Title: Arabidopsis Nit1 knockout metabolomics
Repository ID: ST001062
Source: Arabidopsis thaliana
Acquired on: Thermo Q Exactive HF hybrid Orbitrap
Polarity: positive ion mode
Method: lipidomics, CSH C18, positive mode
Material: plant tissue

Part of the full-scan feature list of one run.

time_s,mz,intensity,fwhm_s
342,413.2669,8.6e5,8
342,890.5196,5.2e5,4
343,829.5815,2.6e6,4
343,824.6257,1.3e6,4
343,913.5103,9.4e5,3
343,905.5804,8.0e5,3
343,550.4479,6.4e5,4
344,774.2549,6.7e5,3
344,869.5592,5.0e5,4
344,789.6168,4.8e6,4
344,766.6532,9.6e5,6
344,812.6926,3.8e6,4
344,814.6303,2.3e6,6
344,151.0756,1.3e6,4
344,887.5677,9.9e5,5
344,811.6731,8.9e5,4
344,160.0230,5.6e5,35
346,828.6561,2.3e6,3
346,767.6314,1.5e6,4
346,760.5860,1.4e6,3
346,768.6365,1.2e6,4
346,547.3462,9.8e5,4
346,851.6419,8.9e5,6
346,186.1353,6.9e5,3
346,902.5514,6.4e5,3
346,901.5494,6.1e5,4
346,955.6340,5.1e5,3
346,666.6051,4.9e5,4
346,532.4403,4.3e6,5
346,758.5700,1.1e6,4
346,624.6406,5.6e5,4
347,537.5362,4.7e6,4
347,540.5358,2.4e6,4
347,800.6171,2.3e6,3
347,770.5710,2.1e6,4
347,791.5658,1.5e6,3
347,868.6077,1.1e6,4
347,515.4135,1.1e6,6
347,788.5188,9.0e5,6
347,834.6002,6.4e5,4
347,560.4721,6.0e5,5
347,919.5589,6.0e5,4
347,993.6502,2.0e6,4
347,988.6942,5.9e5,4
347,562.5181,5.6e5,3
348,188.0551,5.7e5,33
349,842.5921,3.5e6,4
349,236.1679,1.7e6,16
349,551.4259,7.5e5,3
349,451.3579,2.3e6,3
349,850.6392,1.7e6,6
349,366.2644,1.7e6,15
349,503.4104,1.4e6,3
349,300.1450,1.1e6,60
349,478.3899,1.1e6,7
349,864.5737,8.6e5,5
349,258.0979,6.0e5,41
350,216.0949,9.6e5,44
350,214.1057,6.0e5,22
351,749.6246,4.2e6,3
351,591.4992,3.2e6,3
351,573.4882,1.4e6,3
351,629.4553,1.4e6,3
351,313.2740,9.7e5,3
351,335.2583,9.4e5,3
351,152.1285,6.5e5,3
351,508.5824,3.4e6,3
351,789.6170,2.9e6,3
351,662.5733,1.6e6,3
351,617.5149,6.3e5,4
351,599.5046,4.9e5,3
352,767.6343,4.9e5,3
352,1165.0092,5.4e5,3
353,534.5251,5.0e6,4
353,473.3997,1.2e6,5
353,753.5493,7.5e5,4
354,778.5909,4.2e6,3
354,574.5178,3.8e6,5
354,707.4925,3.8e6,4
354,736.5439,2.1e6,4
354,165.8605,1.6e6,3
354,800.6171,1.3e6,5
354,165.8651,9.7e5,4
354,748.5937,8.5e5,3
354,170.1171,7.8e5,4
354,166.1114,6.9e5,4
354,723.5106,6.2e5,2
354,701.4109,6.2e5,4
354,848.5063,5.8e5,4
354,722.5310,5.7e5,4
354,166.1159,5.1e5,3
354,731.4929,4.9e5,3
354,607.3904,5.9e5,3
355,800.6559,6.6e5,7
355,406.7942,6.2e5,5
356,887.5675,1.5e6,6
356,856.6080,7.0e5,5
356,503.4101,9.6e5,3
356,801.6210,6.7e5,7
357,313.2741,4.7e6,4
357,611.5562,6.3e5,4
358,577.5198,3.9e6,4
358,339.2899,3.7e6,4
358,802.6418,3.1e6,4
358,595.5304,1.6e6,4
358,629.5671,7.4e5,5
358,664.6034,5.4e5,4
358,770.5711,3.3e6,3
358,865.5278,1.4e6,3
358,131.1630,1.4e6,4
358,795.5393,1.1e6,4
358,612.5584,6.9e5,4
358,209.0811,6.2e5,8
358,792.5539,5.4e5,4
358,420.8098,5.2e5,4
359,909.5386,1.8e6,4
359,931.5199,5.2e5,3
359,891.5282,1.1e6,3
360,762.6020,3.3e6,4
360,366.2644,1.4e6,13
360,596.5289,1.1e6,5
360,436.3427,1.0e6,13
360,325.2209,8.2e5,14
360,302.1450,7.0e5,7
360,350.2547,6.6e5,41
360,228.1052,5.7e5,16
360,812.6939,1.9e6,6
360,187.0619,9.4e5,32
360,475.4308,7.0e5,3
360,766.6533,6.6e5,3
360,242.1210,6.2e5,42
360,767.6560,5.2e5,3
360,660.5585,7.9e5,4
360,341.3057,5.6e5,3
361,214.0804,1.3e6,32
361,214.1018,1.3e6,14
361,925.5366,1.0e6,4
362,301.1413,3.6e6,7
362,768.5788,2.3e6,3
362,413.2668,7.6e5,7
363,903.5648,2.8e6,4
363,236.1680,1.8e6,14
363,812.5781,7.0e5,4
363,187.0578,6.1e5,16
363,787.6023,5.2e5,5
363,765.6177,5.1e5,7
363,865.6583,5.1e6,6
363,810.5996,2.1e6,4
363,782.6461,2.0e6,7
363,811.6733,6.5e5,7
364,887.7306,5.3e5,4
364,680.6207,5.3e6,6
364,654.6045,3.4e6,5
364,767.6345,1.6e6,3
364,197.1508,7.1e5,4
365,964.6953,5.0e5,4
366,969.6502,1.2e6,4
366,200.0740,7.0e5,16
366,758.5698,5.1e5,5
366,800.6254,4.0e6,4
367,814.6335,1.9e6,4
367,852.6498,8.3e5,4
367,478.3901,8.2e5,12
367,907.5351,2.7e6,2
367,891.5289,6.8e5,3
367,856.6078,6.1e5,3
368,141.0006,4.2e6,17
368,131.1626,1.5e6,11
368,217.0889,1.0e6,43
368,536.5774,6.1e5,3
368,214.0803,1.1e6,3
368,159.0305,8.1e5,9
369,214.1022,1.1e6,3
369,748.6614,3.1e6,8
370,223.6324,4.5e6,5
370,980.6484,3.8e6,5
370,223.6394,2.8e6,5
370,994.6656,2.1e6,5
370,953.6016,6.1e5,5
371,223.3889,3.8e6,5
371,1008.6824,1.0e6,3
371,615.2466,5.4e5,4
371,878.5217,5.0e5,5
371,720.5543,2.1e6,6
371,834.5317,5.9e5,6
371,223.1304,5.6e5,4
371,1088.7063,5.3e5,4
372,214.0743,6.2e5,43
372,838.6583,1.0e6,4
372,937.5304,7.1e5,4
372,751.5524,6.2e5,3
373,568.4281,8.9e5,3
373,684.2040,8.1e5,3
374,214.1006,1.1e6,6
374,233.1125,6.2e5,5
374,844.6078,5.3e6,4
374,915.5259,3.0e6,9
374,870.6228,1.0e6,6
376,939.5496,3.5e6,4
376,131.1626,1.5e6,3
